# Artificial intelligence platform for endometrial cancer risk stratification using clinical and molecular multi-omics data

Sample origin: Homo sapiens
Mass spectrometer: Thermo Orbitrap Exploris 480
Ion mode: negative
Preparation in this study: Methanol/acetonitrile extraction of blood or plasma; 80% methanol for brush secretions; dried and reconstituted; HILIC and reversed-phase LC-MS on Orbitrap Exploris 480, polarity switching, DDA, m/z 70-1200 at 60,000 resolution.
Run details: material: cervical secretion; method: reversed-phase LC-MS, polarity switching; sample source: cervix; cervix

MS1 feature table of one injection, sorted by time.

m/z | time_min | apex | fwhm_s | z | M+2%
98.939 | 7.89 | 1.3e6 | 37 | - | -
332.236 | 7.89 | 1.0e6 | 4 | 1 | 34
330.221 | 7.89 | 4.2e5 | 5 | 1 | 33
215.165 | 7.89 | 4.2e5 | 4 | - | -
262.181 | 7.89 | 3.9e5 | 3 | - | -
502.294 | 7.89 | 3.6e5 | 5 | - | -
576.331 | 7.89 | 3.3e5 | 6 | - | -
211.850 | 7.89 | 2.7e5 | 21 | - | -
101.934 | 7.90 | 2.9e6 | 9 | - | -
132.923 | 7.90 | 2.8e6 | 70 | - | -
96.960 | 7.90 | 1.9e6 | 3 | - | -
116.921 | 7.90 | 1.7e6 | 13 | - | -
278.249 | 7.90 | 1.6e6 | 5 | 1 | -
117.929 | 7.90 | 1.1e6 | 20 | - | -
307.122 | 7.90 | 7.0e5 | 4 | - | -
194.906 | 7.90 | 4.1e5 | 29 | - | -
319.228 | 7.90 | 3.8e5 | 6 | - | -
229.181 | 7.90 | 3.4e5 | 3 | - | -
315.254 | 7.91 | 1.6e6 | 4 | 1 | -
495.380 | 7.91 | 3.2e5 | 11 | 1 | -
368.244 | 7.91 | 3.1e5 | 5 | - | -
465.370 | 7.92 | 7.1e5 | 4 | 1 | -
635.283 | 7.92 | 6.7e5 | 5 | 1 | -
560.263 | 7.92 | 6.0e5 | 5 | 1 | -
498.263 | 7.92 | 4.6e5 | 5 | - | -
237.117 | 7.92 | 3.8e5 | 5 | - | -
327.163 | 7.92 | 3.1e5 | 5 | - | -
280.622 | 7.92 | 2.8e5 | 7 | - | -
511.304 | 7.93 | 7.0e5 | 4 | 1 | -
514.278 | 7.93 | 2.8e5 | 3 | - | -
431.318 | 7.95 | 1.7e6 | 5 | 1 | -
337.133 | 7.95 | 1.5e6 | 4 | 1 | 8
101.061 | 7.95 | 9.1e5 | 15 | - | -
526.258 | 7.95 | 4.3e5 | 3 | - | -
100.937 | 7.95 | 3.2e5 | 5 | - | -
452.278 | 7.96 | 1.6e6 | 4 | 1 | -
526.315 | 7.96 | 1.6e6 | 4 | 1 | -
246.150 | 7.96 | 1.1e6 | 3 | 1 | -
256.192 | 7.96 | 8.9e5 | 4 | 1 | -
451.354 | 7.97 | 4.3e5 | 6 | 1 | -
